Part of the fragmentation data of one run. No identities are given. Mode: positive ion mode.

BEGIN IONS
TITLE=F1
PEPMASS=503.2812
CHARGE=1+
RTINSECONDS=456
503.273 100
END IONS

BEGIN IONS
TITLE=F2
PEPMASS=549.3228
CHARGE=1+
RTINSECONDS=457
548.354 22
549.321 100
END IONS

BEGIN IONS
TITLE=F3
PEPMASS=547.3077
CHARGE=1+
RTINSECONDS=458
547.305 100
END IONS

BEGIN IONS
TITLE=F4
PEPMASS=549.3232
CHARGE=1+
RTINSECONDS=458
548.306 14
549.315 100
END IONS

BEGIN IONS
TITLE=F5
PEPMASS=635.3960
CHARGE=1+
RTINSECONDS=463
635.356 100
END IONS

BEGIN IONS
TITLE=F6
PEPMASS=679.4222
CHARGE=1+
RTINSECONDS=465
679.384 100
END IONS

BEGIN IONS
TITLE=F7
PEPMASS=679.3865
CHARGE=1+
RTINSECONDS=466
679.383 100
END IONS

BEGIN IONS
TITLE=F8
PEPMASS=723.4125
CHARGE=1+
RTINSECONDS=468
723.409 100
END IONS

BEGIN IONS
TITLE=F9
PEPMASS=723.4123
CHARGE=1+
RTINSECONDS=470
723.437 100
723.603 3
END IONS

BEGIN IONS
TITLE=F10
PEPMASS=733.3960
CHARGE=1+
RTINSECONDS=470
545.284 1
733.392 100
END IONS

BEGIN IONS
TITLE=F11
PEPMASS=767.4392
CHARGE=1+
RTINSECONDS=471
767.455 100
END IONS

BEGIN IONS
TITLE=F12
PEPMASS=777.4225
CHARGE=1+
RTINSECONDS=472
87.044 1
89.059 1
125.102 1
133.085 1
152.022 1
158.194 1
184.073 1
199.132 2
213.147 1
367.720 1
522.246 1
525.285 1
589.311 1
777.417 100
END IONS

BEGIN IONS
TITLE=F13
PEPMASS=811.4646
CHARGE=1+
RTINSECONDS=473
65.066 52
66.936 58
94.857 62
133.086 77
183.804 62
184.226 70
273.834 61
315.960 61
422.864 70
481.258 100
484.425 72
699.193 64
724.530 68
END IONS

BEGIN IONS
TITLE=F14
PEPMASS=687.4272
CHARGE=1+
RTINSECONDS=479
687.426 100
687.571 3
END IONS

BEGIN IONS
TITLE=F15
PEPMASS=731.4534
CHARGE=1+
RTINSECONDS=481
419.222 1
625.958 1
673.934 1
731.452 100
END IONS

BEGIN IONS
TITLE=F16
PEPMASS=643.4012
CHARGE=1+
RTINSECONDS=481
117.054 11
125.095 1
161.080 1
197.117 1
203.127 1
229.142 36
643.399 100
END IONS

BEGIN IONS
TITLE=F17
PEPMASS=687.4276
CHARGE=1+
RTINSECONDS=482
117.054 5
229.142 13
230.145 2
375.195 1
687.424 100
END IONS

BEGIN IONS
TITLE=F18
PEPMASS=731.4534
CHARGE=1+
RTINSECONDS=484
117.054 1
229.142 3
419.221 1
731.451 100
END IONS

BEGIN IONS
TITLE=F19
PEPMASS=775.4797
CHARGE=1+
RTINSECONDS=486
185.018 1
594.055 1
721.298 1
771.853 1
775.476 100
END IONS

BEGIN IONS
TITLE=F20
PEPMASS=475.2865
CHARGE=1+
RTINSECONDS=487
331.171 2
475.283 100
END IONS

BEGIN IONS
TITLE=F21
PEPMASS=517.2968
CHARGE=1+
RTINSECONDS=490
375.197 1
517.296 100
END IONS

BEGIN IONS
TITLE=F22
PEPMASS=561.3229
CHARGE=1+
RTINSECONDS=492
561.321 100
END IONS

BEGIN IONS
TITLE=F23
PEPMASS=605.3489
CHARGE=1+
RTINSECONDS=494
605.347 100
END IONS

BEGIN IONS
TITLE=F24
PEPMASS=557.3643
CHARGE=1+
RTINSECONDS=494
557.362 100
END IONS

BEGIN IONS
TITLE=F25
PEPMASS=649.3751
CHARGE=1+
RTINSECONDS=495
184.072 1
649.372 100
END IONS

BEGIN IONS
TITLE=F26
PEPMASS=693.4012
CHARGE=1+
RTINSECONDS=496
693.398 100
END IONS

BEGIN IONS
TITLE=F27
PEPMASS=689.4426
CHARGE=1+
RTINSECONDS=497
689.441 100
689.542 3
689.588 3
END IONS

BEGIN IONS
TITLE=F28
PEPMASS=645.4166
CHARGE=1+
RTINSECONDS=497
644.405 2
645.415 100
645.549 3
END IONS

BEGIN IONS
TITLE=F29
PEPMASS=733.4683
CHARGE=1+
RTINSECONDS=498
733.466 100
END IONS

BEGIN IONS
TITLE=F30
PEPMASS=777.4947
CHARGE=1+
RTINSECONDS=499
171.136 1
777.492 100
END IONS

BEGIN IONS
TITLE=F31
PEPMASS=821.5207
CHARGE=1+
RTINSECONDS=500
821.517 100
END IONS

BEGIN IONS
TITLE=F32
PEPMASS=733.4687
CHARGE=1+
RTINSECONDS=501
733.466 100
733.629 3
END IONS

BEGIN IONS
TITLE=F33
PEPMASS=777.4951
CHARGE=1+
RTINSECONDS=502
777.492 100
END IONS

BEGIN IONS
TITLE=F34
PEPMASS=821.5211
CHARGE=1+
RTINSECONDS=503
507.276 1
821.518 100
END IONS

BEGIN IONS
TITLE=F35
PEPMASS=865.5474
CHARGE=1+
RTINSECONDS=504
703.373 1
865.544 100
END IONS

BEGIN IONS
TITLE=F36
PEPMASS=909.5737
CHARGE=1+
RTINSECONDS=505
75.110 1
87.084 1
97.858 1
102.035 1
102.041 1
137.875 1
150.854 1
205.830 1
251.921 1
262.794 1
279.800 1
311.930 1
388.182 1
406.422 1
713.294 1
794.329 1
824.193 2
909.575 100
END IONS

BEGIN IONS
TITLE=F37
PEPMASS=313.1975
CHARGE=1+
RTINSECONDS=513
145.101 1
147.080 1
159.117 1
169.083 3
185.132 1
197.133 1
211.112 1
215.106 1
229.121 1
239.143 2
253.123 2
253.157 3
257.079 6
267.137 2
267.173 3
268.261 6
269.190 1
271.167 1
285.185 2
295.169 7
295.204 1
313.198 100
END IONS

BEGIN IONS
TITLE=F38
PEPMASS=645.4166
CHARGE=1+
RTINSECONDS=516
645.415 100
END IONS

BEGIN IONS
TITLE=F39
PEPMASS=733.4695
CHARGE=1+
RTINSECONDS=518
547.301 1
733.466 100
END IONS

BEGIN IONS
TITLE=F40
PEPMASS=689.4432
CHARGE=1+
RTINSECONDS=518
503.281 1
589.351 1
689.441 100
END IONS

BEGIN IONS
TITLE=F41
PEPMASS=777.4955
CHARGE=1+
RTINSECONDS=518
591.328 1
775.462 1
777.492 100
END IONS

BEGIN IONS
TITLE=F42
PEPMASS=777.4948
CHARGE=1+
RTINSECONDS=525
777.492 100
END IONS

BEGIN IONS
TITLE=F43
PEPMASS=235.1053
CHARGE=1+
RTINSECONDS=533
111.053 19
151.038 50
152.041 3
235.105 100
END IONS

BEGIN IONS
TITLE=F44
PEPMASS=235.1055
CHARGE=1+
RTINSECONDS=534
111.053 17
151.038 48
152.041 2
235.105 100
END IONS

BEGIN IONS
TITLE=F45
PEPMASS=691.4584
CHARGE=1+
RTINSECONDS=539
691.456 100
END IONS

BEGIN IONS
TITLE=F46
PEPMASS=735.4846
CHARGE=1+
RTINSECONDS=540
734.472 4
735.481 100
END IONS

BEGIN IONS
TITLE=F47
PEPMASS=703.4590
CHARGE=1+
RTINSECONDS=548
104.106 1
184.072 1
669.413 1
673.444 1
703.456 100
END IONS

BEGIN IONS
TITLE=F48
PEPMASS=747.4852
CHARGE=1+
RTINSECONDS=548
621.357 1
713.440 3
717.459 1
747.482 100
END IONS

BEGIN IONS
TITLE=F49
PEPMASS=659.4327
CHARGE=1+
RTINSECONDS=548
124.999 1
625.389 1
659.431 100
END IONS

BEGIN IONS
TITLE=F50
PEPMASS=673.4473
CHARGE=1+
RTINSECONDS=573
673.445 100
END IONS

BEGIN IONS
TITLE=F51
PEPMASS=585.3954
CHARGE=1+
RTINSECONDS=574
585.393 100
END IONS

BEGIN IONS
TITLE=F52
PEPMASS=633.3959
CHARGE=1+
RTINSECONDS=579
55.908 35
60.988 27
66.978 29
86.014 33
93.004 29
100.002 30
125.000 35
191.210 31
198.231 31
211.955 28
270.219 28
404.288 32
428.962 47
468.147 26
479.433 31
500.713 28
523.297 30
531.381 35
617.382 100
END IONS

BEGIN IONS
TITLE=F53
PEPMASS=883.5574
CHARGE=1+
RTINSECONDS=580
883.554 100
883.704 3
883.768 3
END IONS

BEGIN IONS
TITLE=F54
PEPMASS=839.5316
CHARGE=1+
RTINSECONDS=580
839.528 100
END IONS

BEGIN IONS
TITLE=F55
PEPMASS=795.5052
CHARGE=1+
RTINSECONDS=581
795.503 100
795.632 3
795.685 3
END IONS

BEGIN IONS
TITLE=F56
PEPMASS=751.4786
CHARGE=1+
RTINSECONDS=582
751.476 100
END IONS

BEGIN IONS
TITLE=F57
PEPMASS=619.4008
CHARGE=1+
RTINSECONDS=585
619.398 100
END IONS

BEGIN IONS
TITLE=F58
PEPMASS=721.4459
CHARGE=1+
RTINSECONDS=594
58.933 16
60.892 16
71.899 18
157.085 21
208.225 22
213.846 20
215.991 17
241.223 17
267.894 22
321.925 23
322.203 19
411.175 24
521.287 100
522.292 38
542.806 19
END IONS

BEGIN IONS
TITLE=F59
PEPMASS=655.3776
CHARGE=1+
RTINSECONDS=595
60.042 17
65.992 19
67.984 18
94.113 17
132.158 19
135.982 19
144.856 20
167.851 27
178.033 20
218.109 19
232.763 19
237.297 19
256.035 23
278.021 19
342.398 20
399.385 21
455.161 56
490.161 19
513.374 23
557.207 22
575.412 100
639.367 53
END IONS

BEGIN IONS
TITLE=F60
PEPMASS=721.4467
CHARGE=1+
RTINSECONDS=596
196.016 100
END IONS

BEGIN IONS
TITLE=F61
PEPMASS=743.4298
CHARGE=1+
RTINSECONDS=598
245.219 4
367.111 9
411.138 8
415.057 5
455.163 6
543.213 30
601.424 19
615.404 21
663.461 77
725.409 10
743.426 100
END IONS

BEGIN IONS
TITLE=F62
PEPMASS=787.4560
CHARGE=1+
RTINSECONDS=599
261.129 4
323.085 17
367.110 26
368.114 6
411.136 14
455.161 13
456.166 5
487.357 5
499.189 11
531.383 5
543.208 5
576.414 6
587.240 24
588.243 13
645.450 16
646.453 15
707.486 73
708.490 73
709.493 19
769.437 11
770.446 12
787.452 100
END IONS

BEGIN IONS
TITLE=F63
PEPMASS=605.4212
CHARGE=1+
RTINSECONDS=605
604.408 12
605.419 100
END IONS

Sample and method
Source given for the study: environmental samples
MS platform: LTQ Orbitrap Elite
Sample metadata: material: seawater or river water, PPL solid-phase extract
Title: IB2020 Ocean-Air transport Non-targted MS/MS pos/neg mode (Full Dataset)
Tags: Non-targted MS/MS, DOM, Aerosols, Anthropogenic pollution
